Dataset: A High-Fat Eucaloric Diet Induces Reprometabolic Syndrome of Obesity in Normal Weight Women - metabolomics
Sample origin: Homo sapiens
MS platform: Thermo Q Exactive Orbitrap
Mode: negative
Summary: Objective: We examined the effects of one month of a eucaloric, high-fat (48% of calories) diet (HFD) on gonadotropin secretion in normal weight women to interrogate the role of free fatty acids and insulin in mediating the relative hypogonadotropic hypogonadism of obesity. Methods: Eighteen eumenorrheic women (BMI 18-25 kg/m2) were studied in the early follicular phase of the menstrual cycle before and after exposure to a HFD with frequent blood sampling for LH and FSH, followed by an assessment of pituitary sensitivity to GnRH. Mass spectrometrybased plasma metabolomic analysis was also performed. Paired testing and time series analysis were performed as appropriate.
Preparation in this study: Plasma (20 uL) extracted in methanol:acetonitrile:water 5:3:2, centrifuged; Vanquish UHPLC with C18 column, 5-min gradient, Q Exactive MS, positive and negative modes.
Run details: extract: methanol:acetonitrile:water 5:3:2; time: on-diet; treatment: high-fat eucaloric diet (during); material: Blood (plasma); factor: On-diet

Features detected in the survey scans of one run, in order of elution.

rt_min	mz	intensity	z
0.06	115.002	1.5e4	-
0.07	118.926	2.2e5	-
0.14	100.998	2.3e5	-
0.14	99.990	4.2e4	-
0.14	80.000	2.6e4	-
0.19	118.926	2.5e5	-
0.19	131.035	2.1e4	-
0.19	83.026	1.6e4	-
0.19	115.002	1.6e4	-
0.21	115.002	1.5e4	-
0.31	118.926	2.6e5	-
0.33	118.926	2.5e5	-
0.38	122.966	1.5e4	-
0.38	137.891	1.8e4	-
0.39	115.002	1.6e4	-
0.44	80.000	1.5e4	-
0.44	116.961	2.7e4	-
0.47	369.983	3.4e5	-
0.47	391.009	3.4e5	-
0.47	368.985	2.5e5	-
0.47	317.991	1.6e5	-
0.47	522.007	1.4e5	-
0.47	259.013	3.4e5	-
0.47	692.017	3.2e5	-
0.47	420.010	1.3e5	-
0.47	87.001	1.2e5	-
0.47	689.023	1.1e5	-
0.47	243.990	9.0e4	-
0.48	687.526	2.0e5	2
0.48	230.982	1.6e5	-
0.48	512.022	4.2e5	-
0.48	678.540	2.6e5	-
0.48	373.010	1.4e5	-
0.48	257.008	1.2e5	-
0.48	262.009	1.2e5	-
0.48	329.990	7.0e4	-
0.49	668.055	3.9e5	2
0.49	339.015	3.3e5	-
0.49	212.959	2.9e5	-
0.49	214.025	2.8e5	-
0.49	140.002	2.6e5	-
0.49	313.065	1.6e5	-
0.49	202.987	1.1e5	-
0.50	496.046	4.2e5	-
0.50	172.008	3.8e5	-
0.50	229.984	2.9e5	-
0.50	271.025	2.7e5	-
0.50	290.006	2.7e5	-
0.50	228.990	2.2e5	-
0.50	254.994	2.1e5	-
0.50	240.043	2.1e5	-
0.50	82.258	1.8e5	-
0.50	107.029	1.8e5	-
0.50	166.505	1.5e5	-
0.50	217.071	1.4e5	-
0.50	86.751	1.1e5	-
0.50	951.159	3.4e5	-
0.50	269.010	2.0e5	-
0.50	283.025	1.8e5	-
0.50	298.012	1.5e5	-
0.50	969.131	1.2e5	-
0.50	163.003	1.1e5	-
0.51	231.062	3.8e5	-
0.51	305.063	3.5e5	-
0.51	327.015	3.2e5	-
0.51	211.987	3.1e5	-
0.51	356.993	2.9e5	-
0.51	256.001	2.6e5	-
0.51	913.212	2.6e5	-
0.51	354.013	2.3e5	-
0.51	228.075	2.2e5	-
0.51	129.066	2.2e5	-
0.51	246.086	1.8e5	-
0.51	563.116	1.7e5	-
0.51	345.026	1.7e5	-
0.51	105.073	1.6e5	-
0.51	185.971	1.5e5	-
0.51	323.001	1.5e5	-
0.51	681.034	1.1e5	-
0.51	355.996	1.0e5	-
0.51	321.543	9.7e4	-
0.51	169.976	2.1e5	-
0.51	116.536	1.7e5	-
0.51	257.022	1.6e5	-
0.51	155.045	1.4e5	-
0.51	255.047	1.3e5	-
0.51	361.020	9.0e4	-
0.52	330.095	3.9e5	-
0.52	299.020	3.8e5	-
0.52	176.992	3.8e5	-
0.52	105.018	2.8e5	-
0.52	207.014	2.3e5	-
0.52	170.069	2.3e5	-
0.52	973.129	2.1e5	-
0.52	97.967	1.9e5	-
0.52	169.061	1.9e5	-
0.52	87.031	1.8e5	-
0.52	97.958	1.8e5	-
0.52	444.970	1.8e5	-
0.52	352.015	1.8e5	-
0.52	254.982	1.6e5	-
0.52	189.087	1.3e5	-
0.52	98.963	1.3e5	-
0.52	94.039	1.2e5	-
0.52	229.046	1.2e5	-
0.52	125.986	1.1e5	-
0.52	605.144	4.5e5	1
0.52	354.994	3.8e5	-
0.52	351.013	3.5e5	-
0.52	136.050	3.3e5	-
0.52	321.042	2.7e5	-
0.52	661.067	2.7e5	1
0.52	173.056	2.6e5	-
0.52	194.927	2.4e5	-
0.52	102.018	2.2e5	-
0.52	177.992	2.1e5	-
0.52	247.057	2.0e5	-
0.52	283.043	1.9e5	-
0.52	144.029	1.9e5	-
0.52	229.083	1.8e5	-
0.52	387.035	1.8e5	-
0.52	411.020	1.7e5	-
0.52	311.037	1.7e5	-
0.52	263.010	1.6e5	-
0.52	935.182	1.4e5	-
0.52	197.056	1.3e5	-
0.52	134.035	1.3e5	-
0.52	627.114	1.2e5	-
0.52	108.036	1.2e5	-
0.52	112.039	1.1e5	-
0.52	337.021	9.5e4	-
0.53	486.061	4.1e5	-
0.53	131.001	1.9e5	-
0.53	545.105	1.8e5	-
0.53	719.097	1.8e5	-
0.53	117.018	4.1e5	-
0.53	138.030	9.6e4	-
0.54	378.019	4.0e5	-
0.54	148.863	3.8e5	-
0.54	168.836	3.5e5	-
0.54	170.832	3.4e5	-
0.54	180.498	2.9e5	-
0.54	757.045	2.9e5	-
0.54	174.946	2.9e5	-
0.54	462.068	2.5e5	-
0.54	145.049	1.4e5	-
0.54	115.002	8.3e4	-
0.54	284.993	6.9e4	-
0.54	212.026	6.9e4	-
0.54	444.981	3.1e5	-
0.54	772.010	1.8e5	-
0.54	176.935	1.7e5	-
0.54	524.985	1.3e5	-
0.54	446.976	1.2e5	-
0.54	539.949	1.1e5	-
0.55	206.869	4.2e5	-
0.55	194.946	3.4e5	-
0.55	200.973	1.7e5	-
0.55	445.979	1.4e5	-
0.55	126.030	9.7e4	-
0.55	170.056	5.9e4	-
0.55	82.970	4.2e5	-
0.55	300.005	3.9e5	-
0.55	208.867	2.6e5	-
0.55	185.949	2.6e5	-
0.55	256.016	2.4e5	-
0.55	161.841	2.0e5	-
0.55	227.984	2.0e5	-
0.55	159.844	1.9e5	-
0.55	98.972	1.9e5	-
0.55	441.972	1.9e5	-
0.55	204.070	1.8e5	-
0.55	76.987	1.6e5	-
0.55	460.993	1.3e5	-
0.55	193.035	1.3e5	-
0.55	383.975	9.0e4	-
0.55	106.013	8.9e4	-
0.55	357.994	8.3e4	-
0.55	692.006	8.0e4	-
0.55	425.081	5.8e4	-
0.55	176.928	4.8e4	-
0.55	118.000	4.7e4	-
0.56	199.969	4.4e5	-
0.56	377.957	4.3e5	1
0.56	144.969	4.3e5	-
0.56	85.999	4.0e5	-
0.56	274.105	3.9e5	-
0.56	342.987	3.9e5	-
0.56	329.483	2.9e5	-
0.56	340.001	2.8e5	-
0.56	328.485	2.7e5	-
0.56	217.083	2.6e5	-
0.56	305.977	2.2e5	-
0.56	209.030	2.2e5	-
0.56	226.976	2.2e5	-
0.56	331.481	1.6e5	-
0.56	434.972	1.5e5	-
0.56	357.982	1.5e5	-
0.56	161.011	1.4e5	-
0.56	96.971	1.4e5	-
0.56	91.965	1.4e5	-
0.56	786.974	1.3e5	-
0.56	156.983	1.3e5	-
0.56	368.986	1.2e5	-
0.56	353.987	1.0e5	-
0.56	172.027	1.0e5	-
0.56	487.976	1.0e5	-
0.56	417.946	9.8e4	-
0.56	302.981	8.0e4	-
0.56	176.858	5.5e4	-
0.56	303.980	4.2e5	-
0.56	250.976	3.5e5	-
0.56	125.945	3.0e5	-
0.56	356.983	2.6e5	-
0.56	123.948	2.6e5	-
0.56	354.986	2.5e5	-
0.56	108.918	2.1e5	-
0.56	464.986	2.1e5	-
0.56	74.939	2.1e5	-
0.56	462.990	2.0e5	-
0.56	407.990	1.5e5	-
0.56	461.992	1.5e5	-
0.56	124.990	1.4e5	-
0.56	358.980	1.2e5	-
0.56	252.974	1.2e5	-
0.56	463.988	1.0e5	-
0.56	489.491	9.9e4	-
0.56	488.493	8.7e4	-
0.56	159.077	7.4e4	-
0.57	147.029	4.2e5	-
0.57	78.917	4.1e5	-
0.57	246.982	2.9e5	-
0.57	299.986	2.6e5	-
0.57	290.993	2.6e5	-
0.57	330.482	2.5e5	-
0.57	355.985	2.3e5	-
0.57	164.835	2.2e5	-
0.57	409.986	2.2e5	-
0.57	106.921	1.6e5	-
0.57	383.485	1.4e5	-
0.57	201.802	1.4e5	-
0.57	167.996	1.4e5	-
0.57	411.984	1.3e5	-
0.57	515.992	1.1e5	-
0.57	110.916	6.9e4	-
0.57	158.846	5.5e4	-
0.58	286.026	2.3e5	-
0.58	160.061	2.3e5	-
0.58	432.976	2.2e5	-
0.58	760.952	2.0e5	-
0.58	182.031	1.9e5	-
0.58	152.046	1.8e5	-
0.58	415.948	1.8e5	-
0.58	96.921	1.4e5	-
0.58	190.892	1.4e5	-
0.58	180.859	1.3e5	-
0.58	360.996	1.2e5	-
0.58	189.040	1.2e5	-
0.58	375.985	1.2e5	-
0.58	200.931	1.2e5	-
0.58	395.967	1.2e5	-
0.58	152.001	1.0e5	-
0.58	192.889	1.0e5	-
0.58	116.003	1.0e5	-
0.58	762.950	9.7e4	-
0.58	485.979	9.3e4	-
0.58	728.980	9.0e4	-
0.58	208.934	8.5e4	-
0.58	168.831	8.4e4	-
0.58	517.990	7.4e4	-
0.58	122.974	6.9e4	-
0.58	173.081	6.7e4	-
0.58	117.029	6.3e4	-
0.58	140.009	5.9e4	-
0.58	126.979	5.5e4	-
0.58	108.901	4.7e4	-
0.58	154.868	4.2e5	-
0.58	203.103	4.0e5	-
0.58	191.055	3.8e5	-
0.58	157.862	3.7e5	-
0.58	724.975	3.4e5	1
0.58	195.050	3.3e5	-
0.58	130.050	2.8e5	-
0.58	156.865	2.8e5	-
0.58	111.019	2.8e5	-
0.58	176.836	2.5e5	-
0.58	151.873	2.2e5	-
0.58	349.006	2.1e5	-
0.58	165.040	2.0e5	-
0.58	335.982	1.7e5	-
0.58	369.984	1.6e5	-
0.58	156.924	1.5e5	-
0.58	366.986	1.3e5	-
0.58	180.999	1.0e5	-
0.58	175.839	9.2e4	-
0.58	224.007	8.7e4	-
0.58	178.858	8.5e4	-
0.58	322.002	7.5e4	-
0.58	177.859	7.3e4	-
0.58	166.061	7.3e4	-
0.58	198.934	7.2e4	-
0.58	158.938	7.2e4	-
0.58	139.025	7.1e4	-
0.58	222.010	6.2e4	-
0.59	100.998	4.1e5	-
0.59	166.012	3.6e5	-
0.59	125.034	3.0e5	-
0.59	91.002	2.9e5	-
0.59	112.998	2.5e5	-
0.59	688.997	2.2e5	1
0.59	206.032	2.2e5	-
0.59	124.014	2.1e5	-
0.59	114.018	2.0e5	-
0.59	134.035	1.8e5	-
0.59	403.951	1.7e5	-
0.59	163.839	1.6e5	-
0.59	129.029	1.6e5	-
0.59	463.954	1.4e5	-
0.59	165.837	1.4e5	-
0.59	90.018	1.2e5	-
0.59	96.019	1.2e5	-
0.59	710.980	1.2e5	-
0.59	189.087	1.1e5	-
0.59	141.029	1.1e5	-
0.59	97.003	1.1e5	-
0.59	121.039	1.1e5	-
0.59	437.918	1.0e5	-
0.59	152.936	9.7e4	-
0.59	693.004	8.1e4	-
0.59	441.925	7.8e4	-
0.59	126.018	7.2e4	-
0.59	176.980	7.2e4	-
0.59	120.019	6.0e4	-
0.59	379.024	5.5e4	-
0.59	138.066	4.8e4	-
0.59	224.980	3.5e5	-
0.59	201.025	3.1e5	-
0.59	266.947	2.9e5	-
0.59	137.873	2.8e5	-
0.59	95.024	2.6e5	-
0.59	99.924	2.1e5	-
0.59	199.010	1.8e5	-
0.59	187.009	1.8e5	-
0.59	217.003	1.3e5	-
0.59	100.003	1.3e5	-
0.59	172.946	1.2e5	-
0.59	443.920	1.1e5	-
0.59	264.998	1.1e5	-
0.59	189.988	9.6e4	-
0.59	139.001	8.9e4	-
0.59	112.014	8.1e4	-
0.59	215.936	7.9e4	-
0.59	185.962	6.5e4	-
0.59	169.951	6.5e4	-
0.59	255.233	6.1e4	-
0.59	210.931	5.8e4	-
0.59	150.030	5.7e4	-
0.59	132.055	5.6e4	-
0.59	142.025	4.9e4	-
0.59	193.072	4.2e4	-
0.60	135.970	4.1e5	-
0.60	137.891	3.4e5	-
0.60	150.889	3.1e5	-
0.60	73.028	3.0e5	-
0.60	127.000	2.7e5	-
0.60	260.024	2.5e5	-
0.60	220.028	2.3e5	-
0.60	98.965	2.0e5	-
0.60	234.976	1.9e5	-
0.60	146.982	1.9e5	-
0.60	165.004	1.6e5	-
0.60	73.969	1.3e5	-
0.60	118.898	1.3e5	-
0.60	152.886	1.0e5	-
0.60	151.006	1.0e5	-
0.60	110.023	9.9e4	-
0.60	142.050	9.7e4	-
0.60	144.065	9.5e4	-
0.60	343.047	9.3e4	-
0.60	138.889	8.5e4	-
0.60	236.971	8.3e4	-
0.60	213.879	8.1e4	-
0.60	318.015	7.3e4	-
0.60	118.040	6.6e4	-
0.60	127.039	5.8e4	-
0.60	65.997	5.6e4	-
0.60	173.925	5.4e4	-
0.60	235.974	5.0e4	-
0.60	220.960	4.3e4	-
0.60	126.055	3.8e4	-
0.60	255.088	4.3e5	-
0.60	321.966	4.2e5	-
0.60	181.036	3.0e5	-
0.60	181.050	2.8e5	-
0.60	177.033	2.6e5	-
0.60	187.097	2.2e5	-
0.60	144.011	2.1e5	-
0.60	112.984	2.0e5	-
0.60	323.963	1.3e5	-
0.60	157.122	1.3e5	-
